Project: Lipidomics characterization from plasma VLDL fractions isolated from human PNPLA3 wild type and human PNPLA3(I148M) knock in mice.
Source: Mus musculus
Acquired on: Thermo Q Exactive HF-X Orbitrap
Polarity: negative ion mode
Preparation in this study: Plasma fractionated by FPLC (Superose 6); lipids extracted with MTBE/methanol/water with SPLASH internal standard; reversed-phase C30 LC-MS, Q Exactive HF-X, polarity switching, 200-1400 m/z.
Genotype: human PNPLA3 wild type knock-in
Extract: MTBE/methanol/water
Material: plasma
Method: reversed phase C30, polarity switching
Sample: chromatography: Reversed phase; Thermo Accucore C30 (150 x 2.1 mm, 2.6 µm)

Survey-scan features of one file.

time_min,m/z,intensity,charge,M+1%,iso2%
25.18,580.5767,1.4e5,-,-,-
25.18,273.1207,1.4e5,-,-,-
25.18,511.4368,1.3e5,-,-,-
25.18,456.4150,8.6e4,-,-,-
25.19,948.9412,1.8e5,-,-,-
25.19,719.5876,1.8e5,-,-,-
25.19,975.9700,1.8e5,-,-,-
25.19,260.8526,1.5e5,-,-,-
25.19,609.5643,1.4e5,-,-,-
25.19,748.7652,1.1e5,-,-,-
25.19,818.8430,1.0e5,-,-,-
25.19,832.8591,9.4e4,-,-,-
25.21,819.8193,1.7e5,-,-,-
25.21,901.9336,1.5e5,-,-,-
25.21,249.1498,1.4e5,-,-,-
25.21,399.9601,1.3e5,-,-,-
25.21,494.9714,1.3e5,-,-,-
25.21,216.8627,1.2e5,-,-,-
25.21,757.6487,1.1e5,-,-,-
25.21,486.9524,8.8e4,-,-,-
25.22,553.5226,1.5e5,-,-,-
25.22,229.0374,1.4e5,-,-,-
25.22,247.7952,1.1e5,-,-,-
25.22,442.8949,1.1e5,-,-,-
25.22,692.7020,9.8e4,-,-,-
25.25,428.1020,1.6e5,-,-,-
25.25,766.7377,1.4e5,-,-,-
25.25,581.5548,1.2e5,-,-,-
25.25,650.6550,9.9e4,-,-,-
25.25,441.3956,9.6e4,-,-,-
25.25,606.8494,9.4e4,-,-,-
25.26,224.8790,2.0e5,-,-,-
25.26,248.7304,1.4e5,-,-,-
25.26,358.0873,1.2e5,-,-,-
25.26,637.6172,1.1e5,-,-,-
25.26,239.1290,1.1e5,-,-,-
25.26,485.1622,9.1e4,-,-,-
25.28,414.1252,1.7e5,-,-,-
25.28,404.0950,1.5e5,-,-,-
25.28,1666.9601,1.3e5,-,-,-
25.28,327.0929,1.2e5,-,-,-
25.28,472.9144,9.7e4,-,-,-
25.29,381.1512,1.3e5,-,-,-
25.29,489.9307,9.7e4,-,-,-
25.29,300.1317,8.5e4,-,-,-
25.31,838.9495,1.7e5,-,-,-
25.31,253.0892,1.3e5,-,-,-
25.31,266.9106,1.0e5,-,-,-
25.31,1733.9430,9.5e4,-,-,-
25.32,356.1196,2.1e5,-,-,-
25.32,390.8710,2.0e5,-,-,-
25.32,278.1111,1.6e5,-,-,-
25.32,311.0976,1.5e5,-,-,-
25.32,275.1370,1.4e5,-,-,-
25.32,208.0726,1.3e5,-,-,-
25.32,202.9180,1.2e5,-,-,-
25.32,425.1411,1.2e5,-,-,-
25.32,248.9369,1.1e5,-,-,-
25.32,510.8824,9.4e4,-,-,-
25.32,343.1365,8.3e4,-,-,-
25.32,244.1068,8.1e4,-,-,-
25.34,724.8744,3.2e5,-,-,-
25.34,397.1461,2.4e5,-,-,-
25.34,367.9073,2.1e5,-,-,-
25.34,258.1214,2.0e5,-,-,-
25.34,333.1536,2.0e5,-,-,-
25.34,379.1509,1.5e5,-,-,-
25.34,385.9394,1.5e5,-,-,-
25.34,582.8811,1.4e5,-,-,-
25.34,860.8488,1.3e5,-,-,-
25.34,311.1479,1.3e5,-,-,-
25.34,385.1472,1.2e5,-,-,-
25.34,401.1415,1.2e5,-,-,-
25.34,219.1096,1.1e5,-,-,-
25.34,356.1694,1.1e5,-,-,-
25.34,334.8982,8.0e4,-,-,-
25.35,371.9017,2.6e5,-,-,-
25.35,232.9318,2.4e5,-,-,-
25.35,272.1370,2.4e5,-,-,-
25.35,792.8617,2.0e5,-,-,-
25.35,411.1620,1.9e5,-,-,-
25.35,439.8895,1.8e5,-,-,-
25.35,315.1427,1.8e5,-,-,-
25.35,435.8947,1.7e5,-,-,-
25.35,287.1479,1.6e5,-,-,-
25.35,468.8976,1.6e5,-,-,-
25.35,363.8766,1.6e5,-,-,-
25.35,229.1308,1.5e5,-,-,-
25.35,386.1802,1.4e5,-,-,-
25.35,373.1849,1.4e5,-,-,-
25.35,345.1536,1.3e5,-,-,-
25.35,321.1322,1.3e5,-,-,-
25.35,425.1917,1.2e5,-,-,-
25.35,413.1415,1.2e5,-,-,-
25.35,349.1407,1.1e5,-,-,-
25.35,413.1911,1.1e5,-,-,-
25.35,402.8857,1.0e5,-,-,-
25.35,430.9916,1.0e5,-,-,-
25.35,261.9142,1.0e5,-,-,-
25.35,567.1649,1.0e5,-,-,-
